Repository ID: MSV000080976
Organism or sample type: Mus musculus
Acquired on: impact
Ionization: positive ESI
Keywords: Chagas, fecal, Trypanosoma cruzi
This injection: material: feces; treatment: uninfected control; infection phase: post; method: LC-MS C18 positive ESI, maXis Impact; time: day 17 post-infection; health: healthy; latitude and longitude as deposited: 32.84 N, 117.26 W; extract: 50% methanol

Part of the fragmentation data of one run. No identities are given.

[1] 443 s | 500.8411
131.076:7 201.099:10 259.140:6 313.201:6 453.229:7 461.262:6 467.312:100 467.813:35 468.317:16 498.321:8 498.369:9 499.296:9 499.333:14

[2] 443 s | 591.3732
117.096:4 131.074:5 151.079:10 175.080:4 175.140:4 277.222:3 331.209:3 555.326:3 555.367:5 555.866:8 562.879:3 589.409:11 591.372:100

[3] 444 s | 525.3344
104.111:21 125.004:4 184.077:79 185.081:4 341.308:6 496.333:4 525.335:100

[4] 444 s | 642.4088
103.081:5 117.094:2 131.074:17 132.078:2 133.089:2 141.021:2 165.095:29 166.098:4 171.104:2 175.140:2 199.020:4 230.118:2 259.142:2 327.175:2 328.182:2 429.274:3 429.379:3 469.294:2 469.369:35 470.370:13 606.396:24 606.902:19 607.402:9 607.901:4 627.398:2 639.421:2 640.412:2 642.410:100

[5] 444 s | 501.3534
131.076:7 467.313:49 467.814:18 468.318:4 499.260:6 499.333:14 499.379:27 501.357:100

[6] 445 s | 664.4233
103.079:5 117.091:2 131.074:22 175.135:2 201.103:3 230.120:3 346.275:3 628.415:23 628.917:10 629.418:4 661.456:5 662.430:4 664.423:100

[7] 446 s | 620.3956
99.086:2 103.080:2 117.094:2 131.074:13 133.084:1 165.095:2 175.139:2 230.120:1 353.205:2 371.215:2 403.232:1 477.997:1 584.386:18 584.886:12 585.386:6 585.891:2 616.856:2 617.389:2 617.440:1 620.395:100

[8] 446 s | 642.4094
117.096:2 131.073:13 132.080:2 165.095:31 166.095:5 175.135:2 199.026:4 217.034:3 295.232:2 327.185:2 357.234:2 429.371:3 469.296:2 469.366:42 470.372:11 606.402:16 606.903:9 607.394:5 607.889:2 609.377:2 639.380:2 639.430:2 639.467:2 640.401:2 642.409:100

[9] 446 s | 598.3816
103.078:2 117.094:3 131.074:13 132.078:2 173.139:2 189.115:2 230.124:2 259.144:2 462.254:2 562.374:22 562.875:17 563.377:9 563.878:3 577.344:1 596.381:2 598.382:100

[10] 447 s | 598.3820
89.062:2 103.080:1 109.107:1 117.095:2 131.074:11 133.090:1 175.138:1 279.239:2 303.142:1 562.375:18 562.875:18 563.374:6 595.380:1 596.398:1 598.382:100

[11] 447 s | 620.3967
103.080:2 117.095:2 131.074:9 175.135:5 353.204:1 371.206:1 540.015:1 584.386:17 584.887:13 585.385:4 617.397:2 618.410:1 620.394:100

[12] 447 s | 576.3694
103.080:4 131.075:14 189.119:2 345.197:2 385.220:2 540.359:28 540.859:16 541.361:10 541.869:3 573.376:3 574.374:2 576.369:100

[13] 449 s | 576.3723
87.048:2 103.080:2 117.093:2 131.074:10 255.163:1 433.238:1 511.369:1 540.361:26 540.858:13 541.364:7 573.359:2 574.372:2 576.370:100

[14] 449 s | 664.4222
117.095:5 131.075:2 157.108:2 175.138:4 233.176:2 319.140:2 377.182:2 551.296:2 581.340:2 628.410:4 628.911:4 629.362:2 629.417:2 635.413:2 635.921:3 643.396:2 661.404:3 661.462:4 662.475:3 664.422:100

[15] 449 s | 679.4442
117.096:6 131.076:1 133.086:2 157.105:2 175.138:4 186.126:1 233.179:3 279.239:2 280.238:2 313.200:2 371.235:1 389.254:1 465.273:1 581.358:1 639.384:1 661.467:1 676.431:3 676.895:1 677.411:6 677.910:3 679.445:100

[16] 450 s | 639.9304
103.042:18 115.080:18 117.095:57 131.075:41 165.095:45 175.135:35 177.115:15 201.105:12 277.217:13 371.241:12 389.250:15 449.245:19 469.362:28 606.399:42 606.891:25 609.381:13 613.404:35 613.907:29 635.919:18 636.417:100 636.926:42 637.438:16 638.339:17

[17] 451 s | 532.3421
117.096:2 131.073:4 132.078:3 175.135:2 259.140:2 467.314:2 496.333:51 496.831:26 497.337:10 497.839:3 530.366:2 532.344:100

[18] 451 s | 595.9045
87.049:18 103.043:26 103.078:17 117.095:71 131.074:41 151.080:18 157.120:18 175.136:52 233.181:45 255.161:20 313.206:22 331.214:14 361.183:36 389.254:32 419.224:36 477.269:21 487.320:17 535.268:16 562.371:100 562.877:65 563.372:27 569.379:47 592.394:21 592.888:18 593.355:22 594.329:18

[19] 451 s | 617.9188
59.058:26 103.043:38 103.078:28 115.078:22 117.094:79 131.075:73 163.102:26 165.091:22 175.135:50 186.129:28 233.179:51 347.171:34 405.207:42 463.236:25 521.290:35 579.331:34 584.383:100 584.801:27 584.885:78 591.392:54 591.892:29 614.406:93 614.905:45 615.386:28 615.418:34 616.334:46

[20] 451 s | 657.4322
117.095:6 175.139:3 186.126:2 233.182:3 255.163:2 389.252:2 653.389:2 653.897:2 654.407:6 657.433:100

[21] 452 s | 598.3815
87.047:1 99.084:1 103.044:1 117.095:3 131.073:1 133.101:1 147.068:1 157.126:1 171.105:1 175.136:1 186.128:1 233.176:1 303.146:1 313.200:1 361.187:1 389.255:1 419.226:1 462.264:1 477.266:1 535.315:1 562.369:2 562.870:2 563.376:1 569.381:3 569.881:2 570.380:1 593.348:1 598.382:100

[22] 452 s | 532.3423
131.074:6 132.079:2 496.272:3 496.333:43 496.836:27 497.336:9 529.363:2 532.342:100

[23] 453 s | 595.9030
87.049:31 103.046:75 117.096:89 131.075:56 147.070:25 157.108:28 175.136:63 205.111:26 233.179:45 313.202:52 361.186:40 371.256:28 419.232:54 429.295:41 462.272:32 477.267:48 478.278:40 525.347:31 535.320:78 562.370:48 562.875:84 563.377:26 569.381:68 569.882:67 592.398:100 592.884:35 593.346:52 594.292:38

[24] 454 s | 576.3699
103.044:1 117.096:2 131.074:1 157.107:1 157.129:1 175.136:2 184.078:1 216.113:1 255.166:1 313.196:1 317.169:1 331.216:1 375.203:2 433.242:3 434.244:1 487.332:1 491.283:1 540.359:3 540.862:1 541.359:1 547.358:2 547.860:2 548.363:1 549.317:1 550.328:1 573.362:2 576.369:100

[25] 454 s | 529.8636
117.096:6 131.075:14 230.114:5 496.332:100 496.834:43 497.339:9

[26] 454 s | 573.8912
87.047:32 103.045:54 115.080:52 117.095:91 131.075:29 133.092:47 157.111:28 175.135:59 184.076:36 233.179:37 313.202:40 317.162:39 371.243:52 375.205:40 433.248:48 491.261:27 540.305:30 540.359:87 540.865:41 545.367:27 547.365:100 547.863:62 549.329:61 570.388:43 571.403:25 572.330:31

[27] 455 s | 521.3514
103.081:8 104.111:28 117.097:6 131.075:38 184.077:100 345.194:5 385.226:6 403.235:6 447.296:6 505.304:5 518.369:9 519.301:5 519.346:6

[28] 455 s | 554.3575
117.059:2 117.094:2 157.126:1 331.174:2 389.216:2 505.299:2 507.340:1 518.337:2 518.846:3 525.354:5 525.856:3 526.361:2 551.350:1 554.356:100

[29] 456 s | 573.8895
89.065:44 103.043:61 117.095:92 131.075:56 133.090:99 175.137:78 184.080:36 313.201:46 371.233:35 375.202:39 429.288:49 433.245:84 491.288:50 516.339:36 540.361:100 540.860:74 547.368:74 547.863:48 549.332:44 553.353:35 570.380:42

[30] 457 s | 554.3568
87.049:1 117.059:1 117.096:2 131.075:2 175.139:1 233.175:2 255.156:1 313.202:1 313.275:1 331.178:1 389.215:2 447.258:1 505.300:1 518.248:1 518.337:2 518.850:2 525.352:6 525.853:3 545.372:1 554.356:100

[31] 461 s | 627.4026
117.094:2 131.075:6 175.136:2 311.207:1 335.191:1 419.228:1 567.367:1 591.392:12 591.892:6 592.399:4 598.394:2 598.904:2 624.370:1 627.404:100

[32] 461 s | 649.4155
99.084:1 117.095:4 131.075:4 175.138:3 215.146:1 233.178:3 405.212:1 463.248:1 579.342:1 613.403:6 613.909:6 614.405:2 614.902:2 620.408:2 620.914:1 621.430:1 646.395:1 646.448:2 647.443:5 649.415:100

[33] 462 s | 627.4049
81.036:1 117.096:2 131.073:2 157.104:1 175.139:2 233.177:2 277.217:1 317.184:1 335.193:1 361.186:1 477.267:1 591.399:4 591.892:3 592.396:1 592.891:1 598.396:2 598.904:1 625.377:1 627.403:100

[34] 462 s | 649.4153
87.048:1 103.043:1 115.079:1 117.095:3 131.075:2 157.126:1 175.138:4 186.128:1 233.178:2 331.214:1 347.170:1 371.242:1 389.257:1 405.214:1 429.283:1 463.248:2 579.336:2 591.395:1 613.409:3 613.907:3 614.405:1 620.408:2 621.423:2 637.388:1 646.439:1 646.487:1 647.440:3 649.417:100

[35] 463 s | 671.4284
81.034:1 103.044:2 117.096:4 131.075:2 157.106:1 158.076:1 175.136:4 176.141:1 186.128:1 233.179:3 235.117:1 255.161:1 275.108:1 313.201:1 333.158:2 348.289:4 371.238:1 389.256:2 391.198:1 447.292:1 449.237:1 507.278:2 565.317:1 635.419:3 635.928:1 642.430:2 642.933:1 671.430:100

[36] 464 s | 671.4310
87.050:1 99.086:2 103.043:1 117.096:6 131.074:3 133.090:1 175.136:3 177.120:1 186.128:1 233.181:2 313.204:1 333.156:1 348.290:4 391.196:2 447.291:1 507.281:2 565.321:1 619.903:1 623.363:2 635.386:1 636.420:1 642.427:3 642.933:2 668.415:2 669.399:1 671.429:100

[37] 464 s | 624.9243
87.048:14 99.083:12 103.044:26 115.082:11 117.094:90 131.076:14 157.126:12 175.138:25 233.179:31 303.148:12 313.202:12 361.180:14 371.242:13 419.226:39 420.219:13 477.267:32 487.313:11 535.312:24 539.999:14 591.398:44 591.893:22 593.356:20 598.399:41 598.907:34 621.414:65 621.923:22 622.029:100 623.032:16

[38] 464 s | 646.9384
103.045:25 108.091:16 115.079:14 117.096:48 131.075:25 147.069:13 157.124:23 175.138:30 233.178:28 323.205:12 347.167:15 389.245:17 405.213:25 447.289:14 463.256:32 471.383:37 472.385:13 521.289:14 613.398:31 613.907:19 620.411:33 620.916:29 637.379:30 643.426:100 643.929:26 644.413:35

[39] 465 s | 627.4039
99.084:1 103.043:2 117.094:3 131.074:1 157.125:1 175.137:2 186.128:1 233.178:1 255.160:1 273.175:1 303.150:1 313.201:1 331.212:1 361.184:2 362.192:1 389.254:1 419.230:2 447.279:1 477.272:2 535.311:1 591.335:1 591.393:1 591.887:1 593.348:1 595.358:1 598.400:2 598.901:1 627.403:100

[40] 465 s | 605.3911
87.048:1 99.083:1 103.044:2 117.094:3 131.074:1 137.108:1 157.119:1 165.095:5 175.138:2 233.175:2 313.197:1 317.160:1 331.212:1 375.202:2 389.255:1 431.393:1 433.244:2 491.282:1 547.355:1 549.323:1 569.379:2 569.873:1 576.385:1 576.899:1 602.046:1 602.391:1 603.398:1 605.390:100

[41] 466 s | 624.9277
99.085:14 103.043:24 108.091:13 117.095:63 142.940:17 147.070:15 165.098:14 175.137:40 186.128:20 233.182:24 313.202:24 361.189:16 389.249:12 419.230:25 477.267:27 505.338:12 535.315:24 591.398:21 591.893:24 593.358:22 598.401:46 598.890:29 621.419:66 621.917:23 622.027:100 622.415:17 623.035:17 623.363:12

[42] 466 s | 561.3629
103.078:2 117.095:2 131.073:5 175.137:2 389.255:2 403.227:2 447.290:2 519.315:2 525.354:38 525.855:21 526.358:9 558.030:2 558.360:3 559.396:2 561.363:100

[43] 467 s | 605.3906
81.035:1 87.050:1 99.086:1 103.044:2 117.095:3 165.095:5 175.136:1 255.166:1 313.201:1 317.164:1 331.215:1 375.203:2 389.252:1 433.241:2 471.346:1 487.325:1 491.280:1 547.357:1 549.323:2 569.379:2 569.878:1 576.385:2 576.887:1 577.392:1 602.045:1 602.371:1 603.420:2 605.390:100

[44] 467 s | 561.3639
103.079:3 117.096:2 131.074:4 175.139:2 230.125:2 447.301:2 505.326:2 521.307:2 525.353:38 525.854:31 526.355:11 526.855:4 558.024:4 558.360:4 559.361:4 561.364:100

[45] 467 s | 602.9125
87.048:29 99.086:29 103.046:90 115.079:21 117.094:60 131.073:38 157.107:23 161.088:25 165.097:74 175.138:74 233.179:33 314.209:23 317.162:40 375.204:65 433.245:79 447.290:24 471.339:21 491.286:71 542.690:26 543.021:30 549.323:45 569.370:22 569.878:31 576.390:100 576.881:35 599.401:67 599.903:27 601.411:26

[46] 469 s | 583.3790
109.104:1 117.058:2 117.096:5 131.072:2 157.125:1 175.139:1 233.179:1 313.197:1 331.214:2 389.212:3 389.255:1 430.280:1 528.017:2 547.363:2 554.332:1 554.379:3 554.876:3 555.382:2 563.347:1 583.377:100

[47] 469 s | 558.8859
87.049:9 117.095:9 131.075:32 403.239:11 519.310:7 525.352:100 525.853:70 526.358:13 555.863:8 557.370:9

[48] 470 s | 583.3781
99.083:1 117.060:1 117.094:2 131.074:1 145.091:1 157.106:1 175.138:2 186.130:1 233.182:1 313.203:2 331.210:1 371.209:1 371.246:1 389.210:2 390.221:1 429.278:1 447.251:1 447.299:1 487.322:1 505.299:1 506.349:1 547.366:1 547.862:1 554.375:4 554.873:2 561.360:1 563.339:1 583.377:100

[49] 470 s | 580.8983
99.086:29 115.079:19 117.057:21 117.094:60 157.128:23 175.118:19 175.141:41 186.132:28 313.194:27 331.169:20 331.209:25 389.211:25 389.251:34 447.255:42 505.300:31 554.371:100 554.877:48 555.384:22 558.032:20 563.338:49 577.384:38 578.402:17 579.364:20

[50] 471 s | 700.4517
115.079:3 117.096:3 131.075:16 175.136:6 306.280:3 391.200:2 663.945:2 664.441:9 664.947:6 665.448:4 697.455:2 700.449:100

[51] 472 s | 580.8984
87.049:19 117.095:84 175.136:34 313.207:21 331.172:27 389.220:46 389.260:20 390.223:24 447.258:23 505.297:29 547.378:20 554.373:100 554.872:62 563.345:31 563.392:18 577.391:48 577.883:18 578.399:26 579.341:23
